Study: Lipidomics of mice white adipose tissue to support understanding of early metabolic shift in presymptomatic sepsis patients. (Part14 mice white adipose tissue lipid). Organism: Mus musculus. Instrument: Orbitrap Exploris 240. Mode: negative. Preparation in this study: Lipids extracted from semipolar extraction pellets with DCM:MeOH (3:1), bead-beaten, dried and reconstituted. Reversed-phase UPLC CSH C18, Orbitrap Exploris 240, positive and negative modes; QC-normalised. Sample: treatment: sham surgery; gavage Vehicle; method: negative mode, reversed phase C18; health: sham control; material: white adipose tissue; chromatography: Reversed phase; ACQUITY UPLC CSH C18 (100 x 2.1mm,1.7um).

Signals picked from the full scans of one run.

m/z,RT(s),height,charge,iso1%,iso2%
487.993,51,2.4e6,1,37,20
317.101,51,1.1e6,-,-,-
530.086,51,1.1e6,-,-,-
540.115,51,9.0e5,-,-,-
511.162,51,6.7e5,-,-,-
414.995,51,6.6e5,-,-,-
532.084,51,5.5e5,-,-,-
638.009,51,4.6e5,1,49,-
336.025,51,4.2e5,-,-,-
346.054,51,3.7e5,-,-,-
327.993,51,3.5e5,-,-,-
627.981,51,3.1e5,1,52,65
423.891,51,3.0e5,-,-,-
461.000,52,1.1e6,1,26,19
325.996,52,5.0e5,-,-,-
495.048,52,4.6e5,1,29,-
535.019,52,3.3e5,-,-,-
471.894,52,2.5e5,-,-,-
345.032,52,2.3e5,-,-,-
642.033,53,1.7e6,1,44,69
623.109,53,1.2e6,1,53,40
300.026,53,1.1e6,-,-,-
568.128,53,9.2e5,1,39,26
712.028,53,5.6e5,1,63,41
592.005,53,5.3e5,1,49,35
650.066,53,3.3e5,-,-,-
425.053,53,2.8e5,-,-,-
475.969,53,2.6e5,-,-,-
604.105,53,2.6e5,-,-,-
500.971,53,2.6e5,-,-,-
786.047,53,2.5e5,-,-,-
313.078,53,2.0e6,1,21,19
756.073,53,1.1e6,-,-,-
757.072,53,8.9e5,-,-,-
456.005,53,8.0e5,1,29,-
470.978,53,7.9e5,1,36,15
758.071,53,7.9e5,1,40,-
606.056,53,7.8e5,1,46,32
301.023,53,6.7e5,1,18,-
311.169,53,6.1e5,1,17,-
697.127,53,6.0e5,1,42,-
716.053,53,5.6e5,1,71,72
396.001,53,4.9e5,1,31,-
401.052,53,4.4e5,1,29,-
479.030,53,3.8e5,1,31,-
724.083,53,3.1e5,-,-,-
719.050,53,3.0e5,-,-,-
472.054,53,2.9e5,-,-,-
388.155,54,1.6e6,1,24,-
441.937,54,1.4e6,1,32,11
451.966,54,1.2e6,1,23,-
445.976,54,1.2e6,1,39,-
507.983,54,8.5e5,1,38,23
497.954,54,7.7e5,1,22,43
678.080,54,6.8e5,1,55,-
651.122,54,6.7e5,1,51,47
460.950,54,5.5e5,1,47,46
473.055,54,5.0e5,-,-,-
741.042,54,4.1e5,-,-,-
474.991,54,3.7e5,-,-,-
515.959,54,3.3e5,-,-,-
445.059,54,2.5e5,-,-,-
464.962,54,2.5e5,-,-,-
740.041,55,4.8e5,-,-,-
497.035,55,3.6e5,-,-,-
666.059,55,1.2e6,1,49,36
433.956,56,2.0e6,1,26,46
209.013,56,1.3e6,-,-,-
443.985,56,1.0e6,1,25,-
423.927,56,8.8e5,1,25,62
205.840,57,2.6e5,-,-,-
219.845,57,3.8e5,-,-,-
491.998,57,3.5e5,1,34,54
473.073,58,3.7e5,-,-,-
207.837,58,2.7e5,-,-,-
224.027,59,5.1e5,-,-,-
225.025,59,3.8e5,-,-,-
210.950,59,4.5e5,-,-,-
537.931,59,4.3e5,1,35,60
519.006,59,4.1e5,1,39,34
547.960,59,4.0e5,1,35,-
566.013,59,2.3e5,1,59,-
562.012,60,1.4e6,1,43,30
233.155,60,3.7e5,1,17,-
551.983,60,1.6e6,1,41,60
517.968,60,1.5e6,1,33,19
497.910,60,1.5e6,1,39,83
501.904,60,3.7e5,1,30,-
511.933,60,2.8e5,-,-,-
359.084,61,1.6e6,1,19,12
740.042,61,1.3e6,1,68,53
533.059,61,1.2e6,1,38,25
716.052,61,1.0e6,1,62,74
651.122,61,6.4e5,1,58,28
684.073,61,3.8e5,-,-,-
475.917,61,3.1e5,-,-,-
349.055,61,3.0e5,-,-,-
473.920,62,2.9e5,-,-,-
565.012,62,6.4e5,-,-,-
475.053,62,6.0e5,-,-,-
583.937,62,3.2e5,1,43,48
295.228,62,3.2e5,-,-,-
756.072,63,2.1e6,1,65,59
533.997,63,1.6e6,1,38,30
816.041,63,7.3e5,1,70,53
792.050,63,5.3e5,-,-,-
579.064,63,4.1e5,-,-,-
803.117,64,2.7e6,1,82,60
449.043,64,1.4e6,1,45,-
517.935,64,1.0e6,1,35,-
521.082,64,8.9e5,-,-,-
452.072,64,6.8e5,-,-,-
439.076,64,5.7e5,-,-,-
906.090,64,5.6e5,1,73,61
527.965,64,5.1e5,-,-,-
477.050,64,4.6e5,-,-,-
203.074,64,4.5e5,-,-,-
495.048,64,3.8e5,-,-,-
893.041,64,3.7e5,1,79,-
549.917,64,3.5e5,-,-,-
201.071,64,3.4e5,-,-,-
293.212,64,3.1e5,-,-,-
479.047,64,2.6e5,-,-,-
599.060,64,1.1e6,1,53,42
393.070,64,1.0e6,-,-,-
317.037,64,9.6e5,-,-,-
203.087,64,9.5e5,-,-,-
671.099,64,8.1e5,-,-,-
345.032,64,7.7e5,-,-,-
431.032,64,6.5e5,1,35,21
375.024,64,4.0e5,-,-,-
573.033,64,3.6e5,1,51,-
536.946,64,2.7e5,-,-,-
445.084,64,2.6e5,-,-,-
801.138,65,1.6e6,1,69,-
564.331,65,6.8e5,1,40,-
553.048,65,6.0e5,1,39,-
470.019,65,5.9e5,-,-,-
357.013,65,3.3e5,-,-,-
552.274,65,3.3e5,-,-,-
551.915,65,3.2e5,-,-,-
516.024,65,2.7e5,-,-,-
546.073,65,2.6e5,-,-,-
845.165,66,1.8e6,1,79,58
864.089,66,1.7e6,1,81,-
814.061,66,1.1e6,1,82,-
582.002,66,9.2e5,1,48,-
826.116,66,7.7e5,1,59,-
487.021,66,3.5e5,-,-,-
339.200,66,3.3e5,-,-,-
423.073,66,2.6e5,-,-,-
1217.217,66,2.6e5,-,-,-
419.050,66,1.8e6,1,34,23
571.973,66,1.0e6,1,38,47
530.024,66,7.3e5,1,35,-
547.073,66,5.3e5,1,43,24
475.071,66,3.8e5,1,32,92
600.007,66,3.5e5,1,51,-
519.078,66,2.9e5,1,28,-
535.019,67,1.6e6,1,29,19
519.995,67,1.0e6,1,39,-
860.066,67,6.9e5,1,73,55
852.036,67,6.1e5,1,46,-
547.939,67,2.5e5,-,-,-
515.957,68,1.5e6,1,34,9
544.997,68,7.1e5,1,28,-
850.037,68,5.1e5,1,70,-
571.054,68,4.3e5,-,-,-
549.937,68,3.3e5,-,-,-
549.010,68,3.1e5,-,-,-
543.915,68,2.9e5,-,-,-
545.913,68,2.4e5,-,-,-
534.969,68,4.9e5,1,36,62
904.112,68,2.4e5,1,86,86
589.979,68,2.4e5,-,-,-
551.983,69,1.4e6,1,46,59
533.059,69,1.3e6,1,43,30
562.012,69,1.2e6,1,34,26
528.273,69,3.0e5,1,48,-
609.038,70,2.0e6,1,44,31
627.963,70,4.7e5,1,51,63
355.028,70,2.6e5,1,27,-
581.043,70,2.6e5,1,36,30
617.934,71,7.1e5,1,44,88
551.051,72,5.0e5,1,30,-
582.958,72,4.1e5,-,-,-
297.047,74,1.3e6,-,-,-
298.047,74,2.6e5,-,-,-
626.002,74,1.2e6,1,47,62
607.077,74,1.0e6,1,46,26
636.031,74,9.8e5,1,52,36
446.385,74,2.6e5,-,-,-
611.950,74,2.3e5,1,47,64
489.050,76,2.5e6,1,37,22
507.975,76,2.4e6,1,36,52
497.946,76,1.1e6,1,34,77
518.004,76,1.0e6,1,37,-
283.031,76,5.5e5,-,-,-
563.033,77,1.0e6,1,40,30
571.929,77,5.7e5,-,-,-
219.845,77,5.5e5,-,-,-
573.926,77,5.2e5,-,-,-
207.837,77,3.7e5,-,-,-
221.025,77,2.9e5,-,-,-
341.049,77,2.5e5,1,14,-
206.973,78,2.3e6,1,5,-
205.840,78,3.4e5,-,-,-
221.842,78,3.3e5,-,-,-
215.868,78,3.2e5,-,-,-
210.950,79,6.9e5,-,-,-
256.955,79,5.4e5,-,-,-
473.283,79,4.3e5,1,34,-
549.988,81,4.5e5,1,36,-
560.017,81,2.7e5,-,-,-
574.990,81,2.6e5,1,36,-
489.092,81,2.4e5,-,-,-
249.978,81,2.3e5,-,-,-
499.072,81,2.2e6,1,40,56
980.108,81,1.8e6,1,97,78
904.111,81,1.3e6,1,83,75
597.988,81,1.2e6,1,50,-
591.955,81,1.1e6,1,34,18
526.091,81,5.9e5,1,38,25
551.069,81,4.7e5,1,39,-
653.082,81,2.7e5,-,-,-
417.135,81,2.6e5,-,-,-
582.000,81,2.3e5,1,41,-
540.331,82,4.2e5,-,-,-
530.024,82,2.4e5,1,42,-
515.956,83,6.3e5,1,34,17
828.112,83,5.5e5,1,57,48
525.986,83,5.5e5,1,29,-
544.997,83,2.4e5,1,44,-
423.074,83,2.3e5,-,-,-
575.923,83,1.0e6,-,-,-
889.080,83,5.6e5,-,-,-
579.962,83,3.9e5,-,-,-
569.935,83,2.6e5,-,-,-
962.098,84,1.7e6,1,94,-
902.131,84,1.3e6,1,78,-
299.043,84,7.6e5,1,19,-
483.041,84,3.1e5,-,-,-
298.047,85,1.5e6,-,-,-
600.008,85,1.3e6,-,-,-
609.040,85,8.9e5,-,-,-
226.007,85,7.8e5,-,-,-
227.004,85,6.9e5,-,-,-
431.032,85,4.0e5,-,-,-
622.092,85,3.6e5,-,-,-
580.086,85,2.7e6,1,36,-
656.020,85,9.6e5,-,-,-
590.042,85,6.0e5,1,61,41
544.038,85,4.8e5,-,-,-
675.026,85,3.6e5,1,69,-
607.007,85,3.3e5,-,-,-
605.005,85,3.2e5,-,-,-
486.116,85,2.8e5,-,-,-
1020.160,85,2.7e5,-,-,-
507.121,86,1.8e6,1,40,19
497.093,86,1.4e6,1,35,47
491.090,86,1.0e6,1,48,-
645.992,86,1.0e6,1,59,76
203.087,86,1.0e6,-,-,-
974.154,86,8.6e5,1,81,-
561.041,86,6.2e5,1,53,-
1439.275,86,6.1e5,1,104,85
609.014,86,5.2e5,-,-,-
549.091,86,4.5e5,1,53,109
313.078,86,4.4e5,-,-,-
658.019,86,3.9e5,-,-,-
984.117,86,3.8e5,-,-,-
533.118,86,3.7e5,-,-,-
551.012,86,3.4e5,-,-,-
646.072,86,3.3e5,-,-,-
931.226,86,2.8e5,-,-,-
572.383,86,2.7e5,-,-,-
523.061,86,2.5e5,-,-,-
534.119,86,2.4e5,-,-,-
1023.144,86,2.3e5,-,-,-
599.984,87,1.5e6,1,41,29
445.084,87,1.5e6,1,36,22
419.050,87,1.1e6,1,42,-
487.113,87,9.3e5,1,49,25
377.039,87,6.5e5,-,-,-
526.090,87,6.4e5,-,-,-
301.006,87,4.8e5,-,-,-
674.026,87,4.7e5,-,-,-
434.872,87,4.2e5,-,-,-
203.074,87,4.0e5,-,-,-
612.999,87,2.9e5,-,-,-
227.495,87,2.5e5,-,-,-
623.090,87,2.4e5,-,-,-
1010.131,87,2.3e5,1,85,-
201.071,87,2.3e5,-,-,-
982.134,87,1.2e6,-,-,-
627.067,87,6.5e5,1,52,-
629.990,87,2.9e5,1,40,-
234.761,87,2.8e5,-,-,-
648.990,87,2.6e5,-,-,-
407.157,87,2.3e5,-,-,-
493.069,88,1.3e6,1,42,-
621.092,88,7.3e5,-,-,-
604.043,88,6.6e5,-,-,-
657.021,88,4.8e5,-,-,-
610.014,88,3.1e5,-,-,-
620.092,88,2.9e5,-,-,-
357.014,88,2.6e5,-,-,-
594.014,89,8.5e5,1,54,-
623.955,89,7.3e5,1,42,54
601.009,89,5.9e5,-,-,-
583.985,89,5.7e5,1,48,-
608.988,89,5.4e5,1,48,63
645.072,89,4.6e5,-,-,-
663.997,89,2.8e5,-,-,-
589.978,89,2.3e6,1,38,-
621.957,89,6.1e5,1,46,-
619.016,89,4.4e5,-,-,-
593.096,89,4.2e5,-,-,-
485.338,90,7.9e5,1,24,-
387.097,90,5.3e5,1,28,16
678.978,91,6.4e5,-,-,-
521.991,91,2.9e5,1,41,51
532.020,91,2.4e5,-,-,-
591.987,91,1.1e6,1,39,31
299.026,91,6.3e5,1,19,-
462.080,91,4.5e5,-,-,-
464.076,91,3.2e5,-,-,-
563.033,92,2.0e6,1,37,26
581.957,92,1.5e6,1,43,58
637.053,92,1.4e6,1,48,25
433.103,92,1.0e6,1,39,20
655.976,92,9.4e5,1,62,67
426.103,92,7.1e5,1,19,55
666.005,92,4.6e5,1,64,39
549.070,93,7.4e5,1,49,19
645.948,93,5.9e5,1,46,76
567.996,93,2.9e5,1,37,53
557.967,93,2.9e5,1,39,82
627.982,93,1.4e6,1,55,64
609.059,93,1.4e6,1,55,38
638.010,93,7.4e5,1,51,39
571.929,93,7.3e5,1,39,77
575.070,94,5.1e5,1,50,-
449.043,94,2.1e6,1,37,24
493.069,94,1.9e6,1,33,22
521.082,94,1.5e6,1,45,31
371.066,94,1.1e6,1,31,18
653.086,94,8.9e5,1,48,-
1055.127,94,5.6e5,1,82,61
1054.126,94,5.3e5,-,-,-
667.952,94,5.1e5,1,43,22
585.099,94,4.6e5,1,50,31
602.088,94,3.3e5,1,47,30
599.057,94,2.3e5,1,41,31
1132.106,94,2.3e5,1,89,83
673.987,95,2.1e6,1,48,57
663.958,95,1.4e6,1,51,91
609.035,95,1.3e6,1,39,27
684.015,95,1.1e6,1,52,37
617.934,95,4.9e5,1,43,96
700.021,100,7.6e5,1,55,75
681.096,100,7.2e5,1,62,43
710.050,100,4.4e5,1,56,44
219.175,100,2.5e5,-,-,-
655.976,101,1.1e6,1,57,73
666.005,101,5.7e5,1,61,53
691.953,102,2.0e6,1,47,94
701.982,102,1.5e6,1,53,65
521.082,102,1.0e6,1,43,26
683.921,102,7.6e5,1,48,54
695.948,102,7.5e5,1,36,18
681.924,102,5.5e5,1,48,-
712.011,102,4.2e5,1,59,45
716.034,102,2.6e5,1,61,71
431.123,103,7.8e5,1,32,17
555.988,103,5.7e5,1,33,89
566.017,103,5.6e5,1,39,59
637.053,104,1.5e6,1,42,35
547.092,104,8.6e5,1,39,27
645.948,104,7.7e5,1,48,99
649.943,104,2.9e5,1,40,21
533.041,104,9.2e5,1,41,23
551.965,104,4.8e5,1,39,57
541.936,104,3.5e5,1,36,92
561.994,104,2.5e5,1,44,32
663.973,106,2.8e5,-,-,-
341.049,106,2.8e5,-,-,-
579.083,107,1.2e6,1,36,15
594.014,107,3.2e5,1,43,-
590.976,107,2.3e5,-,-,-
606.038,108,2.1e6,1,46,30
619.016,108,2.4e5,1,38,-
502.027,109,2.5e6,1,32,20
481.969,109,1.7e6,1,31,79
445.078,109,7.8e5,1,34,-
516.079,109,4.8e5,-,-,-
541.981,109,4.8e5,1,38,54
506.050,109,3.8e5,1,35,56
485.964,109,3.7e5,1,25,-
552.009,109,3.6e5,1,38,28
